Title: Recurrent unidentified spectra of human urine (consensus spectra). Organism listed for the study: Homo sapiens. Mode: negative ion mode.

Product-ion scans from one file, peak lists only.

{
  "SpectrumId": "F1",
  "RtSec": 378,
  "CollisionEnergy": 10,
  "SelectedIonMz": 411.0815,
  "peaks": {"96.9595": 1, "99.0079": 1, "192.9807": 5, "193.9839": 1, "194.0454": 7, "194.9760": 1, "195.0486": 1, "212.9488": 3, "216.0274": 3, "216.9086": 1, "320.9230": 1, "321.9877": 2, "338.9369": 1, "339.9365": 1, "364.8931": 1, "411.0808": 100}
}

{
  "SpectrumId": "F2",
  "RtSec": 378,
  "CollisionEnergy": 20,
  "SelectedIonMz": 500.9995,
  "peaks": {"96.9588": 9, "316.9638": 8, "317.9673": 8, "318.9587": 6, "381.0489": 100, "382.0524": 12, "500.9981": 31}
}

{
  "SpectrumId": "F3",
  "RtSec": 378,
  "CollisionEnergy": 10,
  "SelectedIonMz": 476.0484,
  "peaks": {"96.9593": 10, "356.0983": 2, "430.0223": 1, "476.0480": 100}
}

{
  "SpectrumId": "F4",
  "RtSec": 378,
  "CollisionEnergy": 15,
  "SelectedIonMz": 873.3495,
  "peaks": {"582.2518": 100}
}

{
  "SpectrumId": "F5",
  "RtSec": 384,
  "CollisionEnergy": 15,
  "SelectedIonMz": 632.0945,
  "peaks": {"261.0077": 100}
}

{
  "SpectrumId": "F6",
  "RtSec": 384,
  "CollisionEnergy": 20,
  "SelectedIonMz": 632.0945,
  "peaks": {"261.0077": 100}
}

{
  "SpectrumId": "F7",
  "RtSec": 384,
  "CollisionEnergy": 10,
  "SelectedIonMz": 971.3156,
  "peaks": {"96.9587": 12, "388.0545": 100, "389.0578": 8, "582.2507": 50, "583.2540": 7, "680.2183": 8, "873.3464": 55, "874.3492": 14, "971.3140": 10}
}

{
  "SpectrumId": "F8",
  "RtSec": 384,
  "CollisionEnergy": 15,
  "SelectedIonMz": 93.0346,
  "peaks": {"90.9041": 1, "93.0345": 100}
}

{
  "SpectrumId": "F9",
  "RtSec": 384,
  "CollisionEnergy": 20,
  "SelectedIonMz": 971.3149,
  "peaks": {"96.9579": 20, "582.2499": 100, "583.2532": 16}
}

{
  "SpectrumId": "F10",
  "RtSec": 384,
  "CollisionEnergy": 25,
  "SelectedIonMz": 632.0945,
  "peaks": {"261.0076": 100}
}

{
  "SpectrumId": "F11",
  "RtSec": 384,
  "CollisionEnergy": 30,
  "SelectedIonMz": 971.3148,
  "peaks": {"96.9579": 28, "199.1067": 13, "582.2499": 100, "583.2531": 17}
}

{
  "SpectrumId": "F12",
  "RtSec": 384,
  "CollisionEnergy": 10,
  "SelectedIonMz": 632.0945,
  "peaks": {"261.0077": 100}
}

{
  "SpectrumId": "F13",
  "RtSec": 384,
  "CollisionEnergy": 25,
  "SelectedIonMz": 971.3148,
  "peaks": {"96.9578": 23, "582.2499": 100, "583.2531": 16}
}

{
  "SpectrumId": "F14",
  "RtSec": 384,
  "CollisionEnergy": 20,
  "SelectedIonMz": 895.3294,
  "peaks": {"96.9580": 5, "290.0865": 12, "420.1972": 4, "442.1792": 15, "582.2501": 77, "583.2534": 12, "604.2321": 18, "895.3277": 100}
}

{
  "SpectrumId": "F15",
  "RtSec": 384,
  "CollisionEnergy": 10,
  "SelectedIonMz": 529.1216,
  "peaks": {"353.0883": 9, "529.1203": 100}
}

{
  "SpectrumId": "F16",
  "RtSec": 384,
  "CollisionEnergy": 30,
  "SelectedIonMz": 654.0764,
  "peaks": {"102.9470": 7, "181.0506": 10, "194.0458": 11, "217.0176": 5, "223.9762": 6, "238.9997": 33, "257.0103": 9, "261.0076": 84, "282.9896": 100}
}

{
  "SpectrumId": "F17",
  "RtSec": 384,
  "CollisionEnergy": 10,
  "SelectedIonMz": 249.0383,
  "peaks": {"121.0291": 6, "127.0008": 4, "168.8896": 17, "181.0504": 100, "182.0537": 9, "203.0323": 45, "249.0381": 95}
}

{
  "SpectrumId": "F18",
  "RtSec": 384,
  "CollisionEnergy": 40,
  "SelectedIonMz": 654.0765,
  "peaks": {"79.9572": 16, "102.9470": 87, "120.9576": 7, "137.0607": 9, "150.0560": 10, "181.0506": 86, "194.0459": 24, "216.0278": 5, "217.0177": 21, "223.9762": 45, "238.9997": 100, "257.0103": 12, "261.0076": 93, "282.9896": 57}
}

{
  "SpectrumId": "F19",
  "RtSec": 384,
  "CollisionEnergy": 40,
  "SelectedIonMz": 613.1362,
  "peaks": {"124.0072": 27, "242.0494": 100}
}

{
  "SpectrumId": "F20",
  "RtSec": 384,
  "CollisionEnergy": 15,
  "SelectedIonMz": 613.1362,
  "peaks": {"242.0494": 100}
}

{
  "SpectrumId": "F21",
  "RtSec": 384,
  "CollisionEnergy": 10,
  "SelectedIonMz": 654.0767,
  "peaks": {"261.0077": 62, "282.9896": 100, "370.0782": 8, "654.0752": 32}
}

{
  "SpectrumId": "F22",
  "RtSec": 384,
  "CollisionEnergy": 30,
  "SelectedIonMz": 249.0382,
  "peaks": {"59.0132": 8, "119.0497": 6, "121.0289": 100, "122.0322": 7, "168.8894": 40, "181.0501": 24, "185.0215": 9, "203.0322": 5}
}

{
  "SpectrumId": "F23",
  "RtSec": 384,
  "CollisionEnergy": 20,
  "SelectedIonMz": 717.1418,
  "peaks": {"216.0278": 8, "392.0601": 100}
}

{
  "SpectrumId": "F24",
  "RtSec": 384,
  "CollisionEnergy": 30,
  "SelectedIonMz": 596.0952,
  "peaks": {"194.0459": 11, "203.0019": 13, "250.0035": 38, "274.0036": 9, "285.0295": 13, "286.0036": 8, "287.9828": 8, "292.0142": 31, "297.0294": 6, "304.0141": 35, "320.0091": 9, "332.0091": 7, "346.0248": 11, "348.0040": 20, "360.0404": 16, "390.0146": 8, "408.0251": 34, "420.0615": 100}
}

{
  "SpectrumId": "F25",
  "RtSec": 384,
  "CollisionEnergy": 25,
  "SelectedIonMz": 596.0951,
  "peaks": {"194.0459": 4, "203.0020": 10, "250.0036": 7, "285.0295": 7, "292.0142": 12, "304.0141": 14, "346.0246": 6, "348.0040": 12, "390.0147": 5, "401.0406": 6, "408.0251": 40, "420.0615": 100, "596.0936": 6}
}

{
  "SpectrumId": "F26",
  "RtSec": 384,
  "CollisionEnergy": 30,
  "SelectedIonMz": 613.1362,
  "peaks": {"242.0494": 100}
}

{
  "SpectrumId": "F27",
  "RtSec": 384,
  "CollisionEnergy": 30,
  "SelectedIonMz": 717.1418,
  "peaks": {"194.0459": 12, "216.0279": 100, "392.0602": 60}
}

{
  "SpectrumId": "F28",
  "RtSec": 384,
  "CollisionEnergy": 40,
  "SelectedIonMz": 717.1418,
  "peaks": {"150.0559": 11, "194.0459": 12, "198.0172": 6, "216.0279": 100, "392.0600": 5}
}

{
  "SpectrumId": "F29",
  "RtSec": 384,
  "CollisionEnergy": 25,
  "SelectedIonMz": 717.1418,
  "peaks": {"194.0459": 6, "216.0279": 43, "392.0602": 100}
}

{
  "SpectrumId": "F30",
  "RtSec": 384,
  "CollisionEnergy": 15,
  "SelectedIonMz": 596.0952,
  "peaks": {"203.0019": 14, "370.0780": 8, "401.0406": 7, "408.0253": 16, "420.0616": 72, "596.0939": 100}
}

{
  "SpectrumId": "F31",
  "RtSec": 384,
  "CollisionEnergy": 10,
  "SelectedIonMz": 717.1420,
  "peaks": {"392.0602": 100}
}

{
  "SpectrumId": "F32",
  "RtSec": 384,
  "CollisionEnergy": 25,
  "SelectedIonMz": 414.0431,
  "peaks": {"113.0243": 5, "216.0277": 4, "218.9892": 5, "238.0103": 100, "273.9837": 5, "297.9838": 5, "346.0547": 16, "414.0426": 91}
}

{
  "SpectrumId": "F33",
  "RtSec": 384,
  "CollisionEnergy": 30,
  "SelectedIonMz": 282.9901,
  "peaks": {"79.9572": 21, "102.9470": 100, "120.9576": 12, "127.0512": 5, "145.0618": 10, "223.9762": 16, "238.9998": 10}
}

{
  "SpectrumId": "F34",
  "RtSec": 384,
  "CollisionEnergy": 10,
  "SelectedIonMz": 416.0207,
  "peaks": {"96.9594": 2, "232.8738": 1, "252.9802": 1, "292.8951": 1, "294.9906": 1, "357.0067": 1, "371.0218": 1, "372.0299": 1, "416.0198": 100}
}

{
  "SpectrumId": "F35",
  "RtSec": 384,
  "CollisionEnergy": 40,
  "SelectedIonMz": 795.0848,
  "peaks": {"247.9654": 100, "303.9553": 6}
}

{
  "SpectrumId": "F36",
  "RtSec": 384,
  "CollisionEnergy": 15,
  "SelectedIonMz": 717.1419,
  "peaks": {"392.0602": 100}
}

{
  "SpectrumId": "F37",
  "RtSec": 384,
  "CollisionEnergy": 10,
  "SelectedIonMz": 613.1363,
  "peaks": {"242.0494": 100}
}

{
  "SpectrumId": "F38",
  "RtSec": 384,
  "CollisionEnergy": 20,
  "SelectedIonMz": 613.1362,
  "peaks": {"242.0494": 100}
}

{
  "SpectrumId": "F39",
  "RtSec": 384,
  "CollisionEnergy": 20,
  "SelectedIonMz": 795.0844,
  "peaks": {"247.9653": 24, "370.0782": 5, "423.9974": 100}
}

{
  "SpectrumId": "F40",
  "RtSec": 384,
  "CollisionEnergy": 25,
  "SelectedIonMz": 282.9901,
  "peaks": {"79.9572": 14, "102.9470": 100, "120.9576": 14, "145.0618": 10, "204.0303": 6, "223.9762": 33, "238.9997": 36, "282.9897": 7}
}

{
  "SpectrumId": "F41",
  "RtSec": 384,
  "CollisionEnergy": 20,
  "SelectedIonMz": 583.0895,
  "peaks": {"199.1089": 11, "212.0024": 100}
}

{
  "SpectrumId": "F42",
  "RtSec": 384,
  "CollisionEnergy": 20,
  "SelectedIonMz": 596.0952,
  "peaks": {"203.0020": 11, "304.0143": 5, "348.0041": 5, "370.0783": 4, "401.0405": 8, "408.0252": 35, "420.0616": 100, "596.0938": 29}
}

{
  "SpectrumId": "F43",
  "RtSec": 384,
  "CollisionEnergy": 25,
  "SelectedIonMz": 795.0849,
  "peaks": {"194.0460": 4, "247.9654": 100, "289.9759": 6, "303.9554": 8, "363.9764": 7, "423.9975": 76}
}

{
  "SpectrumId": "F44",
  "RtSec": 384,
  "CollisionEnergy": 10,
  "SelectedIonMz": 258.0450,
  "peaks": {"178.0873": 1, "258.0443": 100}
}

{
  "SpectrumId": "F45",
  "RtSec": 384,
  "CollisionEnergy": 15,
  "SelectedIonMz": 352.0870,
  "peaks": {"113.0243": 1, "194.0461": 1, "352.0863": 100}
}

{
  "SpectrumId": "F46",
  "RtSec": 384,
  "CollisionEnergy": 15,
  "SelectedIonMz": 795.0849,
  "peaks": {"370.0782": 6, "423.9974": 100}
}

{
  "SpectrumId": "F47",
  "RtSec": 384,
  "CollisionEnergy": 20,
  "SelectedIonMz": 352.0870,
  "peaks": {"113.0243": 1, "194.0459": 2, "352.0863": 100}
}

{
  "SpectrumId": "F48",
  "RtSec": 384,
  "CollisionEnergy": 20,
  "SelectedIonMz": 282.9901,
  "peaks": {"79.9572": 7, "102.9470": 82, "120.9576": 11, "127.0512": 4, "145.0618": 12, "204.0303": 10, "223.9762": 45, "238.9997": 100, "257.0103": 11, "282.9897": 46}
}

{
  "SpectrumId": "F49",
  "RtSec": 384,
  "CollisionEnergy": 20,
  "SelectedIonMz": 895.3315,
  "peaks": {"87.0083": 4, "280.1278": 5, "290.0883": 29, "420.1993": 7, "442.1811": 21, "582.2519": 100, "604.2339": 22}
}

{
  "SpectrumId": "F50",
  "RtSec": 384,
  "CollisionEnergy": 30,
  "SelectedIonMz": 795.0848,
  "peaks": {"247.9653": 100, "289.9760": 4, "303.9553": 9, "423.9975": 17}
}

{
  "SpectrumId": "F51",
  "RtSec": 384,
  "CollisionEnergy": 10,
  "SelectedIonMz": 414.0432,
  "peaks": {"88.9879": 3, "194.0458": 1, "204.0303": 1, "219.0147": 3, "238.0103": 2, "298.0314": 1, "346.0548": 4, "414.0426": 100}
}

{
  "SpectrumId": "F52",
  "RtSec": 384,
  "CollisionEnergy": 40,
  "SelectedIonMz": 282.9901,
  "peaks": {"79.9572": 36, "102.9470": 100, "120.9576": 11}
}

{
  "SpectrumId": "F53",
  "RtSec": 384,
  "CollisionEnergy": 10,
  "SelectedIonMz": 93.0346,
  "peaks": {"92.9280": 1, "93.0344": 100}
}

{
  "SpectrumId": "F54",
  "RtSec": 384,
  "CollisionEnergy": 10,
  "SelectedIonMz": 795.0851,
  "peaks": {"212.0022": 6, "370.0782": 12, "422.9898": 11, "423.9972": 100, "795.0813": 7}
}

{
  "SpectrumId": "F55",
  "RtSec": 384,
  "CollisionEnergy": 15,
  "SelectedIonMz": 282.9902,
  "peaks": {"102.9470": 20, "204.0303": 5, "223.9762": 15, "238.9997": 74, "257.0104": 14, "282.9897": 100}
}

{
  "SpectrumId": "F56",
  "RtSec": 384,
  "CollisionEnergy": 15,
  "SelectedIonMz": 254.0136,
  "peaks": {"174.0561": 42, "254.0132": 100}
}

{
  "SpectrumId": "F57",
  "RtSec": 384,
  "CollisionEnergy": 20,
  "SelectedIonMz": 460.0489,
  "peaks": {"216.0278": 18, "247.9652": 8, "392.0601": 100, "423.9973": 10}
}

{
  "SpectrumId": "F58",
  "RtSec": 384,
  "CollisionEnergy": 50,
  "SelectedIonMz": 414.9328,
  "peaks": {"96.9591": 25, "121.0285": 13, "152.9166": 73, "207.9819": 6, "232.8734": 100, "250.0030": 5, "250.8841": 21, "272.8279": 5}
}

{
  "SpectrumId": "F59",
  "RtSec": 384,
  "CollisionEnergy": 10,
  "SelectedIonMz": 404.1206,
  "peaks": {"96.9595": 3, "190.9649": 1, "193.0349": 7, "343.1046": 1, "404.1197": 100}
}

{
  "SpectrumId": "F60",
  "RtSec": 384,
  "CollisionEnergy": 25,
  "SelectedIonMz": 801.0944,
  "peaks": {"194.0459": 6, "370.0784": 5, "449.0282": 100, "625.0599": 4}
}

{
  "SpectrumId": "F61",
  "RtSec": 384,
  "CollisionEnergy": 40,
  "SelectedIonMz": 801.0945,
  "peaks": {"150.0560": 13, "194.0459": 18, "216.0279": 22, "250.0037": 21, "292.0143": 5, "304.0141": 8, "305.9939": 5, "313.9962": 10, "325.9963": 9, "344.0066": 11, "361.0486": 38, "368.0065": 6, "387.0278": 12, "405.0384": 100, "431.0177": 25, "449.0282": 85}
}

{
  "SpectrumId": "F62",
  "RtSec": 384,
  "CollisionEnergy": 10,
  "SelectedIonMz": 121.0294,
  "peaks": {"120.0539": 1, "121.0293": 100}
}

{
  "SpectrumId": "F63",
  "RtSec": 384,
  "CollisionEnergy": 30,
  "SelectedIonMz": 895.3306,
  "peaks": {"83.0129": 5, "87.0079": 11, "142.0501": 8, "199.1080": 41, "221.0901": 18, "239.1006": 7, "280.1274": 16, "281.1115": 18, "290.0876": 16, "322.1379": 30, "420.1983": 13, "442.1802": 49, "582.2511": 100, "604.2333": 10}
}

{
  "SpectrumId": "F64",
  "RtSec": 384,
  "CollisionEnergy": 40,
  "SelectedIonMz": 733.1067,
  "peaks": {"232.0031": 4, "250.0036": 100, "276.0195": 6, "277.9986": 5, "286.0037": 11, "287.9830": 7, "292.0143": 15, "304.0145": 15, "305.9934": 16, "320.0091": 5, "332.0095": 5, "435.0517": 4}
}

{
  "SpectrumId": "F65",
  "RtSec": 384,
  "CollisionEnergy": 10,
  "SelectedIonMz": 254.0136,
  "peaks": {"174.0560": 7, "254.0131": 100}
}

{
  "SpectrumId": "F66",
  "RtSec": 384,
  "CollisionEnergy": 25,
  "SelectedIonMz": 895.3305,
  "peaks": {"87.0077": 6, "199.1079": 8, "221.0899": 5, "280.1273": 11, "281.1113": 8, "290.0875": 19, "322.1378": 10, "420.1982": 11, "442.1802": 38, "582.2511": 100, "604.2330": 19}
}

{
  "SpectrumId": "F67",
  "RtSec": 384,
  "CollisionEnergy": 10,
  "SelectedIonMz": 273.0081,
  "peaks": {"193.0507": 7, "273.0078": 100}
}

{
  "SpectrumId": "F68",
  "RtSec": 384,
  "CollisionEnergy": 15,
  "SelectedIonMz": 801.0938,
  "peaks": {"194.0460": 6, "370.0781": 100, "392.0601": 22, "429.9914": 12, "449.0284": 97, "625.0603": 99}
}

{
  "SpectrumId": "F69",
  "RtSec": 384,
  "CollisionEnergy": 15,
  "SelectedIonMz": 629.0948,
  "peaks": {"258.0079": 100}
}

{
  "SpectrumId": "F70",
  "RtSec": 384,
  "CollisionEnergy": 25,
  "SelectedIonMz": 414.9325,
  "peaks": {"96.9591": 6, "232.8736": 100, "249.9915": 6, "250.8842": 20, "269.9826": 5, "292.8949": 5, "310.0292": 7, "311.9932": 9}
}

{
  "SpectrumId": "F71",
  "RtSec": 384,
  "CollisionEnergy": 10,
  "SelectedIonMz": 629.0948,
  "peaks": {"258.0079": 100}
}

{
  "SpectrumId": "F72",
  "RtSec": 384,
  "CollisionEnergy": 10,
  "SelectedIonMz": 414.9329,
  "peaks": {"96.9594": 6, "193.0349": 1, "232.8739": 6, "232.9021": 1, "250.8847": 2, "278.9808": 2, "292.8954": 11, "368.7889": 1, "396.9297": 1, "414.9323": 100}
}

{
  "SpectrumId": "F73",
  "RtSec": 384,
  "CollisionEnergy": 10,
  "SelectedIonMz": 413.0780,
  "peaks": {"203.0017": 1, "225.0170": 1, "344.9604": 1, "346.0548": 1, "413.0771": 100}
}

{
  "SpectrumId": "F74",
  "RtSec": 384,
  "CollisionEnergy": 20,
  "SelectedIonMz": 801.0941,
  "peaks": {"194.0459": 6, "370.0782": 19, "392.0602": 5, "449.0281": 100, "625.0603": 21}
}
